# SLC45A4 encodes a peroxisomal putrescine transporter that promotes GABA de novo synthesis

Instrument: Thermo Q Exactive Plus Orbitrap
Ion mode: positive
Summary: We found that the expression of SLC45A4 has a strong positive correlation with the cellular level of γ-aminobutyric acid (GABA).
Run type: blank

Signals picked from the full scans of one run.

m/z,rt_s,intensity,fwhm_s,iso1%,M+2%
354.941,360,2.5e4,7,-,-
115.075,360,2.4e4,7,-,-
162.005,360,3.6e4,98,-,-
225.196,360,2.9e4,13,-,-
174.112,360,2.4e4,5,-,-
249.169,360,2.3e4,3,-,-
380.997,361,2.4e4,5,-,-
83.050,361,3.2e4,162,-,-
306.263,361,2.9e4,2,-,-
204.053,361,2.8e4,3,-,-
229.198,361,2.4e4,3,-,-
356.965,361,2.6e4,4,-,-
576.900,361,2.6e4,3,-,-
229.235,361,2.5e4,6,-,-
207.028,361,2.4e4,5,-,-
310.200,361,2.1e4,3,-,-
241.016,362,2.4e4,10,-,-
266.196,362,2.4e4,7,-,-
147.121,362,3.6e4,8,-,-
143.118,362,3.2e4,83,-,-
166.048,362,3.0e4,2,-,-
84.064,362,2.5e4,4,-,-
161.096,362,2.5e4,2,-,-
240.975,362,2.5e4,6,-,-
285.188,362,2.4e4,2,-,-
243.045,363,3.0e4,25,-,-
144.032,363,2.6e4,10,-,-
155.106,363,2.3e4,6,-,-
165.001,363,3.0e4,19,-,-
367.237,363,2.7e4,3,-,-
91.054,363,2.5e4,8,-,-
202.143,363,2.3e4,12,-,-
239.977,363,2.2e4,6,-,-
344.227,364,2.9e4,11,-,-
181.105,364,2.6e4,7,-,-
195.044,364,4.7e4,98,-,-
117.066,364,2.8e4,10,-,-
152.128,364,2.7e4,3,-,-
138.055,364,2.7e4,3,-,-
98.060,364,2.5e4,14,-,-
143.035,364,2.4e4,5,-,-
133.133,364,2.3e4,2,-,-
237.944,364,4.8e4,100,-,-
316.226,364,2.7e4,13,-,-
576.900,364,2.2e4,2,-,-
228.159,365,2.7e4,13,-,-
265.051,365,2.6e4,6,-,-
164.115,365,2.5e4,5,-,-
112.076,365,2.4e4,8,-,-
316.960,365,2.4e4,4,-,-
210.133,365,3.2e4,2,-,-
218.154,365,2.4e4,3,-,-
155.118,365,2.4e4,4,-,-
84.081,366,3.2e4,99,-,-
165.091,366,2.6e4,9,-,-
135.080,366,2.5e4,4,-,-
422.289,366,2.9e4,8,-,-
438.967,366,2.4e4,7,-,-
184.133,366,3.4e4,48,-,-
158.117,366,3.1e4,52,-,-
95.061,366,2.7e4,17,-,-
180.951,366,2.6e4,1,-,-
129.649,367,4.8e4,80,-,-
310.201,367,2.3e4,4,-,-
207.078,367,4.1e4,42,-,-
156.149,367,2.2e4,6,-,-
282.031,368,3.7e4,100,-,-
142.086,368,3.1e4,11,-,-
75.100,368,2.6e4,4,-,-
306.263,368,2.5e4,3,-,-
101.108,368,2.2e4,4,-,-
380.253,368,3.1e4,57,-,-
107.070,368,2.6e4,7,-,-
148.097,368,2.5e4,2,-,-
266.174,368,2.6e4,6,-,-
420.278,368,2.4e4,3,-,-
280.175,368,2.3e4,10,-,-
344.227,369,2.9e4,4,-,-
175.985,369,2.6e4,5,-,-
341.991,369,2.8e4,5,-,-
295.157,369,2.7e4,3,-,-
361.970,369,2.1e4,3,-,-
367.237,369,2.1e4,2,-,-
131.082,369,2.8e4,29,-,-
210.133,369,2.6e4,2,-,-
283.015,369,2.5e4,6,-,-
284.010,370,4.0e4,97,-,-
233.078,370,3.1e4,9,-,-
481.980,370,2.8e4,5,-,-
147.121,370,2.6e4,2,-,-
180.102,370,2.4e4,2,-,-
235.012,370,2.6e4,9,-,-
155.106,370,2.3e4,1,-,-
424.024,370,2.2e4,3,-,-
130.123,370,2.2e4,3,-,-
229.235,370,2.1e4,3,-,-
195.031,370,4.5e4,101,-,-
356.965,370,3.0e4,6,-,-
152.128,371,2.7e4,6,-,-
343.010,371,3.9e4,72,-,-
278.955,371,3.6e4,22,-,-
144.032,371,2.9e4,12,-,-
112.076,371,2.3e4,8,-,-
130.097,371,2.2e4,2,-,-
138.055,371,2.4e4,6,-,-
115.075,371,2.3e4,4,-,-
180.159,372,2.7e4,28,-,-
317.980,373,3.7e4,80,-,-
254.159,373,2.5e4,6,-,-
185.058,373,2.4e4,4,-,-
116.126,373,2.1e4,3,-,-
172.943,373,3.1e4,43,-,-
295.157,373,2.5e4,7,-,-
571.931,373,2.1e4,3,-,-
420.278,374,2.6e4,8,-,-
280.175,374,2.5e4,5,-,-
361.970,374,2.4e4,4,-,-
356.965,374,2.3e4,3,-,-
380.997,374,2.3e4,5,-,-
135.080,374,2.7e4,4,-,-
210.148,374,2.3e4,3,-,-
341.991,374,2.2e4,6,-,-
161.096,374,2.1e4,2,-,-
141.138,375,3.8e4,119,-,-
166.048,375,2.8e4,8,-,-
147.121,375,2.3e4,11,-,-
224.128,375,2.9e4,13,-,-
84.064,375,2.7e4,8,-,-
237.195,375,2.3e4,16,-,-
306.263,375,2.6e4,4,-,-
344.227,375,2.5e4,4,-,-
240.143,376,2.5e4,6,-,-
323.189,376,2.2e4,2,-,-
172.112,377,2.9e4,42,-,-
215.157,377,2.6e4,13,-,-
155.106,377,2.3e4,5,-,-
229.235,377,2.3e4,5,-,-
210.133,377,2.7e4,17,-,-
296.206,377,2.7e4,13,-,-
187.107,377,2.4e4,2,-,-
197.008,377,2.2e4,5,-,-
152.128,378,2.6e4,5,-,-
456.983,378,3.8e4,78,-,-
438.967,378,2.6e4,10,-,-
266.174,378,2.6e4,4,-,-
175.985,378,2.5e4,10,-,-
266.196,378,2.5e4,13,-,-
254.159,378,2.3e4,8,-,-
218.139,378,2.2e4,4,-,-
274.975,379,4.7e4,96,-,-
396.932,379,3.3e4,34,-,-
179.128,379,2.5e4,6,-,-
98.060,379,2.8e4,16,-,-
107.071,379,2.6e4,9,-,-
306.263,379,2.2e4,5,-,-
267.171,379,2.2e4,7,-,-
241.016,379,2.1e4,3,-,-
416.932,379,3.1e4,25,-,-
285.188,379,2.8e4,10,-,-
310.201,379,2.5e4,2,-,-
174.112,379,2.4e4,7,-,-
182.991,380,2.8e4,24,-,-
344.227,380,2.5e4,8,-,-
182.009,380,3.2e4,23,-,-
338.341,380,2.7e4,9,-,-
91.053,380,2.4e4,8,-,-
432.387,380,2.1e4,3,-,-
309.282,380,2.1e4,5,-,-
140.999,381,4.0e4,97,-,-
188.092,381,3.2e4,12,-,-
140.986,381,2.1e4,2,-,-
210.148,381,2.9e4,6,-,-
398.989,381,2.6e4,2,-,-
207.992,382,4.6e4,96,-,-
207.078,382,2.7e4,4,-,-
88.051,382,2.6e4,31,-,-
164.115,382,2.3e4,5,-,-
144.102,382,2.9e4,33,-,-
166.048,382,2.7e4,6,-,-
128.082,382,2.5e4,7,-,-
240.144,383,3.1e4,6,-,-
182.138,383,2.7e4,4,-,-
341.991,383,2.4e4,2,-,-
142.123,383,2.3e4,2,-,-
228.159,383,2.5e4,6,-,-
115.075,383,2.5e4,10,-,-
229.198,383,2.4e4,13,-,-
356.990,384,3.3e4,8,-,-
161.096,384,2.2e4,4,-,-
235.012,384,2.6e4,9,-,-
223.052,384,2.4e4,3,-,-
332.990,385,2.8e4,21,-,-
296.170,385,2.5e4,3,-,-
229.235,385,2.3e4,3,-,-
205.993,385,2.3e4,3,-,-
143.036,385,2.1e4,6,-,-
148.097,385,2.4e4,6,-,-
141.091,385,2.3e4,2,-,-
133.133,385,2.2e4,3,-,-
474.973,385,3.8e4,82,-,-
